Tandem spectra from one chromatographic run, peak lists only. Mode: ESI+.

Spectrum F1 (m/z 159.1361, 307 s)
159.1361	100
90.0631	38
117.0950	22

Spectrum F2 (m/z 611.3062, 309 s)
611.3060	100
423.2020	9
609.3773	6
213.1106	5
437.2142	5
227.1267	5
292.2176	4
300.1279	4
609.3301	4
159.0783	4

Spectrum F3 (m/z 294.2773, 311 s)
294.2767	100
275.2015	39
209.1247	24
139.1106	23
125.0982	18
197.0563	17
266.1284	17
101.0236	15
196.0806	15
151.1140	15

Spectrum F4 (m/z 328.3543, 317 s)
328.3557	100
268.2596	13
239.1303	9
144.0235	8
148.9920	8
239.1876	7
123.1278	6
187.0287	6
202.1877	6
163.1130	6

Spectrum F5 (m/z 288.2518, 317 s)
288.2496	100
106.0878	48
227.1977	37
268.2648	29
88.0763	26
241.1626	20
269.2665	20
211.1489	15
194.0171	14
130.1005	13

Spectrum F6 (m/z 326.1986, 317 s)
268.2639	100
326.1991	57
279.2342	45
137.0940	37
290.1838	37
175.1467	31
251.1806	31
227.1780	26
279.1848	25
253.1899	24

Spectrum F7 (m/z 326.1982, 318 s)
268.2625	100
326.1982	14
183.1706	12
231.1677	11
267.1439	7
127.0861	7
163.1120	7
324.3203	7
189.1101	7
285.2809	7

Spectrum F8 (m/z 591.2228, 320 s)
247.0578	100
327.1642	43
203.1059	41
189.0910	35
591.2265	28
201.0936	24
205.0474	23
138.0592	23
177.0558	22
190.0957	21

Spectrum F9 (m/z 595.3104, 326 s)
595.3122	100
593.3644	24
593.3162	21
337.2782	14
306.1971	13
387.2287	13
312.1370	13
433.2810	13
279.1705	12
311.1305	11

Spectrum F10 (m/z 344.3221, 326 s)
308.2939	100
278.2833	26
309.3007	22
326.3046	16
242.2484	10
306.2771	7
290.2866	6
327.3147	6
225.2211	5
95.0924	5

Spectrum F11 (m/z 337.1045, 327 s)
337.1013	100
335.2216	22
335.1905	12
319.2143	9
261.1493	8
93.0682	8
335.2586	6
193.0792	6
259.2027	6
143.0340	6

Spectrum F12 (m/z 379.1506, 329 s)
377.2291	100
361.2358	88
343.2447	84
177.0178	83
361.2739	74
323.2663	73
267.1545	69
299.1496	65
213.0987	63
109.0694	59

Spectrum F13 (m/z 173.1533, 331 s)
173.1512	100
118.0921	20
79.9460	18
131.1062	13
155.1032	11
89.0581	11

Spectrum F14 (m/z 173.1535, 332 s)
173.1560	100
103.0745	48
131.0848	18
130.0622	13
148.9784	11
150.0179	11
90.0662	10
89.0606	9

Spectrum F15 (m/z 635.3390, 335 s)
635.3410	100
633.3585	22
249.1036	15
163.1144	9
559.0856	8
447.2417	7
455.2878	7
137.1441	7
184.0748	6
431.2468	6

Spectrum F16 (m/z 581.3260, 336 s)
581.3327	100
579.3508	16
93.0742	10
421.2207	8
178.0831	8
255.0884	7
367.1402	7
337.2206	7
263.1315	7
157.0937	7

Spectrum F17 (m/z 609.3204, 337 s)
609.3274	100
607.4004	22
607.3088	15
227.1212	13
227.1069	12
591.3561	11
355.2275	11
241.1024	10
377.1983	10
421.2157	10

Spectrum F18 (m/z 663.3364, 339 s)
663.3388	100
475.2306	10
249.1083	7
661.4222	6
437.1992	6
381.1983	5
419.3116	5
384.1689	5
163.1149	5
217.1540	4

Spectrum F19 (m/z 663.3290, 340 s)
663.3376	100
249.1058	20
437.2050	10
661.3608	9
661.4174	8
279.1833	8
241.1693	8
179.1066	7
163.1115	7
467.1723	7

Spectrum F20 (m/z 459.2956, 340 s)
459.2914	100
159.1114	11
180.1034	10
407.2491	9
204.0925	9
260.1628	8
313.2076	8
289.1817	8
225.1175	7
175.1511	6

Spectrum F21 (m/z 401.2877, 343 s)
401.2875	100
281.2522	10
296.2902	8
297.2935	7
237.1494	7
97.0610	7
183.0785	7
190.9563	7
355.1348	6
99.0741	5

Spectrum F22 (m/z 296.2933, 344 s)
296.2904	100
137.1285	24
278.2913	20
149.1307	13
236.2079	12
221.0195	10
277.1850	10
91.0526	10
266.2802	10
277.2142	9

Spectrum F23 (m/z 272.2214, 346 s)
90.0565	100
272.2185	86
105.0307	9
165.1340	7
237.2117	7
170.1063	6
255.2223	6
237.1542	6
211.0452	6
248.0480	5

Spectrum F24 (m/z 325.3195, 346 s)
325.3208	100
193.1383	15
307.1877	14
231.0894	10
309.2125	10
123.1113	10
323.2416	9
103.0744	8
209.1505	7
282.2893	4

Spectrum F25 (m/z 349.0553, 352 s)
349.0595	100
167.1128	29
311.3319	26
309.1800	25
333.1981	24
207.0342	21
331.1790	20
347.2998	20
347.1608	19
331.2648	19

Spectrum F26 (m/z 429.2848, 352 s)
429.2814	100
233.1454	11
241.1220	11
271.1134	9
411.3479	9
329.0572	9
167.0979	8
111.0836	8
109.1029	8
151.1128	8

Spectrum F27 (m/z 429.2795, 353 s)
429.2817	100
95.0861	14
195.1327	13
427.2579	11
343.1002	11
321.1975	11
158.0948	11
260.0110	10
107.0868	10
143.1079	9

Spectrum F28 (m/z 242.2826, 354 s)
242.2813	100
181.1149	16
212.4395	4

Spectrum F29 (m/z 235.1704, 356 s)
235.1744	100
86.0969	20
180.1143	11
179.1006	9
87.0980	8
107.0857	7
193.1259	7

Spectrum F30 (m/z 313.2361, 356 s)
313.2316	100
195.1421	10
271.1671	10
176.1159	10
123.1203	10
295.2309	9
293.9810	8
187.0469	7
175.1510	7
311.2786	6

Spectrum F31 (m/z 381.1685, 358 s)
381.1674	100
227.1989	36
119.0850	14
229.2081	13
253.1783	12
301.2526	12
307.2044	10
99.0444	10
184.1184	10
245.1990	10

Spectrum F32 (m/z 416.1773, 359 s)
393.1634	100
319.2841	75
303.1864	63
285.1780	62
320.2928	45
411.1762	43
267.1643	30
397.2714	29
133.0840	28
175.0647	27

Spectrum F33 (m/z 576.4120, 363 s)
576.4133	100
277.2154	32
559.3762	27
167.1132	20
188.1141	17
177.1117	17
163.0711	15
281.1286	15
171.0790	14
134.0970	14

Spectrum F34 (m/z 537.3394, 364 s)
537.3404	100
519.3428	18
165.0850	12
240.0914	12
347.2202	11
221.1566	11
249.1117	9
379.1951	9
85.0283	9
503.3445	9

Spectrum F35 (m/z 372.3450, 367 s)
283.2599	100
310.3098	24
370.3383	23
284.2628	17
309.2822	16
319.3219	15
269.2690	13
181.1209	12
323.1210	11
354.3331	11

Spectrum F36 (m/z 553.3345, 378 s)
553.3354	100
227.2064	23
535.3337	18
393.2151	16
279.1532	16
365.2277	15
551.3503	14
184.1311	13
126.0995	13
205.1565	12

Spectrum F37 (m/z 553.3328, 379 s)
553.3325	100
551.3571	16
343.2485	14
535.3190	10
365.2336	10
169.0990	8
227.1304	8
153.0921	7
371.2370	7
149.0237	7

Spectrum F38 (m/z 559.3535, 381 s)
371.2398	100
227.1279	95
415.2347	56
397.2210	47
541.3488	42
372.2458	34
499.3430	30
171.1030	28
319.2321	27
357.2245	27

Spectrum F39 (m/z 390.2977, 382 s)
390.2957	100
101.0563	12
349.1437	10
136.9243	10
356.1318	10
188.1256	10
113.1273	9
299.0655	9
263.0819	9
261.1454	8

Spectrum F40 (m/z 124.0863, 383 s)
124.0880	100
97.9801	5

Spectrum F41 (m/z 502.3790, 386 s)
485.3473	100
235.1317	27
421.3561	24
159.1217	22
488.4027	19
257.1821	17
484.3380	17
348.1131	16
486.3637	16
165.0905	16

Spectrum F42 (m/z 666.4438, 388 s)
184.0744	100
666.4354	49
663.4420	5
117.0879	5
185.0743	5
177.1033	3
415.2503	3
89.0600	3
631.4745	3
261.1871	3

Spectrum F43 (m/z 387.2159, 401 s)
385.2903	100
148.9872	20
387.2127	10
166.9936	6
341.2229	4
201.0034	4
187.1498	3
189.1087	3
150.9845	3
175.1160	3

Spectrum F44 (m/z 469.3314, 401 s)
469.3261	100
451.3128	54
446.2294	29
177.1168	27
311.2533	27
97.0617	24
367.2775	24
405.3053	22
95.0854	22
104.0435	22

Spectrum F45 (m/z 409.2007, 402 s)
409.1990	100
239.2332	30
333.2770	27
407.2795	26
307.2088	25
267.2135	23
189.0907	19
351.2021	18
280.1995	16
292.1661	15

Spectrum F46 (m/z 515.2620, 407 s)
515.2621	100
435.3583	11
97.1023	11
191.1821	11
125.1011	10
131.0782	9
243.2132	9
377.3007	9
283.2588	8
246.1195	8

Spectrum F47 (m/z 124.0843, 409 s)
124.0863	100
106.0595	8

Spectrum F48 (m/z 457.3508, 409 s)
457.3550	100
455.3109	29
180.1040	15
279.2651	13
312.2593	13
185.1346	12
119.0861	12
95.0895	12
233.1577	11
439.3510	11

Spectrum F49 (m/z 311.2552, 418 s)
311.2548	100
121.1012	1
129.0872	1
293.2850	1
294.2860	1
193.0681	1
188.1169	1
253.2269	1
250.1013	1
303.1773	1

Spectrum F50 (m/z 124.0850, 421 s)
124.0867	100
124.0388	12
124.3170	1

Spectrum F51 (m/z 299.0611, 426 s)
299.0574	100
281.0565	19
266.9869	17
283.0193	13
239.2323	10
97.0997	9
286.0204	9
284.0215	9
133.0984	8
248.9964	7

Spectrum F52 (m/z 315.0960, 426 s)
313.2723	100
299.0596	66
300.0591	42
283.0266	18
301.0533	16
266.9979	12
268.0018	11
284.0320	8
207.0305	7
313.3730	7

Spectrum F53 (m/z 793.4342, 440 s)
793.4387	100
692.4939	6
791.4915	6
491.3421	6
623.4289	5
692.5446	5
232.0725	5
191.0773	5
370.3046	5
673.4689	5

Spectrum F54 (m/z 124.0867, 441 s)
124.0867	100
124.0371	15
123.0943	8
123.0769	6
123.0556	4
124.0578	2

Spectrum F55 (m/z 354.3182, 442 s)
354.3178	100
331.3021	97
332.3058	30
313.2888	21
99.0602	12
117.0760	12
349.3056	10
298.1319	7
303.2713	7
336.2905	7

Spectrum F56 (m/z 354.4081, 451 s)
354.4086	100
331.3020	10
313.2957	2
349.3164	2
197.1755	1
332.3051	1
131.0822	1
135.0921	1
245.2285	1
192.1727	1

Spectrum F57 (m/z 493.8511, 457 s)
133.0894	100
89.0614	66
177.1089	54
397.3257	51
188.1000	45
111.1152	37
491.3329	35
183.1050	34
313.3100	34
357.3304	31

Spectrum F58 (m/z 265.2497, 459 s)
265.2497	100
155.1753	14
250.1160	14
97.0965	13
249.1314	13
181.0657	12
123.1102	11
126.1359	11
183.1705	9
248.2388	9

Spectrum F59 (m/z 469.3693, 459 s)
391.3322	100
409.3451	90
410.3446	81
149.1254	69
467.3376	63
241.1842	59
343.3259	52
95.0859	51
137.1278	51
260.1750	49

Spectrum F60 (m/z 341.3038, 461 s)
341.3011	100
339.2883	8
95.0839	6
135.0985	2
125.0974	2
109.0987	2
196.1380	2
98.1061	2
261.1018	2
199.1630	2

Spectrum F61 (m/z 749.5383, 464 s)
747.4483	100
729.5262	82
747.4975	82
95.0875	75
127.1052	67
193.1245	62
393.2930	61
211.1468	61
195.0757	57
111.0855	54

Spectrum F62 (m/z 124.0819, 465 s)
107.0635	100

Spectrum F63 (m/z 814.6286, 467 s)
814.6304	100
133.0872	47
177.1106	29
483.3594	17
205.1287	17
797.6115	17
295.3051	15
199.1490	15
247.2467	15
171.1117	14

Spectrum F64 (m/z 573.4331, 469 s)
573.4386	100
313.2744	3
111.1211	3
249.1245	2
411.3744	2
162.1407	2
339.2702	2
276.1544	2
209.1066	2
227.2028	2

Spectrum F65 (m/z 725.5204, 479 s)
177.1109	100
133.0856	83
725.5217	58
221.1385	45
89.0601	36
283.1732	24
719.4814	23
723.4916	21
377.2182	20
265.1613	19

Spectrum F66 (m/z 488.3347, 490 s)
488.3329	100
133.0846	74
235.1355	45
481.2606	31
232.1284	28
195.1360	25
155.1806	23
175.0958	19
231.0924	18
477.3417	18

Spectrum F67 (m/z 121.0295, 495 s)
121.0317	100
93.0676	17

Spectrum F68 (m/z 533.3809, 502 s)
533.3793	100
531.3834	23
530.3950	12
223.1393	12
273.1362	11
104.9945	11
95.0832	9
427.3423	8
486.3128	8
135.0771	7

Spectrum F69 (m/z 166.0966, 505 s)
166.0948	100
124.0865	20
125.0817	10
110.0728	6
148.0832	5
107.0585	3

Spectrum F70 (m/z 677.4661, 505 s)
677.4619	100
675.4501	16
675.4808	16
505.3431	14
489.3508	13
227.2023	9
421.2236	9
227.1254	7
175.1103	6
490.3479	6

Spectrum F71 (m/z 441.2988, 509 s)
441.2925	100
315.1632	14
307.2639	9
163.1488	7
137.0937	7
123.0787	5
265.2438	5
339.3015	5
180.0751	4
439.1688	4

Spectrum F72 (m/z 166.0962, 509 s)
166.0965	100
124.0896	17
75.9695	4

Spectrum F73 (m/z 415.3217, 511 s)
415.3170	100
413.3717	30
413.2543	19
139.0998	16
181.1589	13
272.2524	13
149.0279	12
413.1980	11
234.0312	11
151.1551	11

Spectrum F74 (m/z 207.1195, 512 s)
207.1212	100
165.1102	44
166.0934	12
124.0864	11
148.0896	10
126.0681	9
167.0999	6

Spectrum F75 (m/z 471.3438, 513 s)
471.3450	100
215.1052	34
469.3923	22
149.0957	7
109.0992	7
110.0684	7
469.3421	6
105.0021	6
405.1432	6
469.2679	6

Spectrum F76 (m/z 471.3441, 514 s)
471.3439	100
469.3755	18
215.1055	11
469.2751	10
226.2104	10
196.1315	8
186.1531	7
249.1834	7
235.2406	7
410.4049	6

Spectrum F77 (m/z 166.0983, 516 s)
166.0967	100
124.0893	21
125.0839	9
155.9779	5
109.0791	4

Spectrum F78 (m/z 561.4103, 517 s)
305.1730	100
561.4124	68
306.1771	26
254.9874	13
417.3393	13
265.1366	11
559.4274	10
195.1375	10
215.1431	9
181.0739	8

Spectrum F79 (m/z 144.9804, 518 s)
144.9790	100
104.0451	69
121.9667	57
103.0508	23
87.0201	15
122.9705	10

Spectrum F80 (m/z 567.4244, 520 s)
567.4244	100
565.5785	7
282.2798	7
565.3408	5
149.1342	5
565.4482	5
280.2644	4
288.2505	4
112.1216	4
161.1316	4

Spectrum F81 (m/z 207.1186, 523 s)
207.1226	100
165.1133	68
166.0984	35
191.1135	15
125.0937	11
149.0893	10
190.0939	9
147.0536	9
127.0499	9

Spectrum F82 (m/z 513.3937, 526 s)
203.1776	100
513.3981	94
453.3697	64
249.1806	39
511.3909	22
188.1444	21
454.3791	18
193.1850	17
393.3378	16
191.1819	16

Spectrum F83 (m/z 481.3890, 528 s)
479.3752	100
251.1275	72
187.0364	53
191.1371	43
479.2860	43
407.2909	38
255.1180	37
179.1083	36
479.2310	36
165.0483	36

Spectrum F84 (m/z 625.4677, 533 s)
625.4653	100
623.0317	20
622.0323	18
623.4579	5
351.9537	3
151.0706	3
622.3379	3
226.9299	2
193.1340	2
413.9971	2

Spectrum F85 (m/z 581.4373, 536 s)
581.4333	100
280.2673	13
311.3094	11
183.1040	10
99.0473	8
167.1089	7
227.1777	7
231.1583	7
127.0754	7
419.2045	7

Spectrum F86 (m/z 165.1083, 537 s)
165.1109	100
124.0867	80
148.0833	13

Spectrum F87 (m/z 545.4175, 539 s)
545.4141	100
233.1111	38
234.1126	15
263.1629	10
543.4052	7
193.1165	6
543.2715	5
167.0413	5
421.2194	4
80.9497	4

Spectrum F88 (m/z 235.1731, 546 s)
86.0964	100
104.0095	17
191.0208	13
207.1661	10
177.0678	9
227.0094	6
145.8279	4

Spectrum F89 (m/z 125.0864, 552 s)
125.0859	100
83.0619	3
107.0577	3
96.0692	2

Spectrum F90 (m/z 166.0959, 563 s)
166.0991	100
124.0883	23
125.0843	5

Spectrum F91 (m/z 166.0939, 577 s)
166.0972	100
124.0877	18
151.0077	2
100.0878	2
149.0881	1
139.8595	1

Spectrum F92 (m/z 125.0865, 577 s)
125.0837	100
83.0599	6
98.0599	3

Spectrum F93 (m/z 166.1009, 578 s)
166.0974	100
124.0854	33
125.0816	4
120.0792	4
108.9528	1
150.0607	1

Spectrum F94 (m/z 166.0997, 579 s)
166.0974	100
124.0850	14
123.0816	2
125.0892	2
126.0837	2
148.0829	1

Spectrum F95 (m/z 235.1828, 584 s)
235.1793	100
86.0973	12
87.9771	4
191.0242	3
193.1208	3
193.1059	3
105.0016	2
168.0424	2
138.0662	1

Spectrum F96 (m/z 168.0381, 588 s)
168.0355	100
151.0132	65
152.0127	39
126.0548	27
121.0461	25
84.0465	22
139.0965	15

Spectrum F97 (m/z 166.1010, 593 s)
124.0856	100
122.0701	25
123.0926	19

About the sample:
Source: Homo sapiens
Acquired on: maXis
Preparation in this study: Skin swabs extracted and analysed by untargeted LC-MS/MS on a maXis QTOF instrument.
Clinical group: healthy
Material: skin swab
Data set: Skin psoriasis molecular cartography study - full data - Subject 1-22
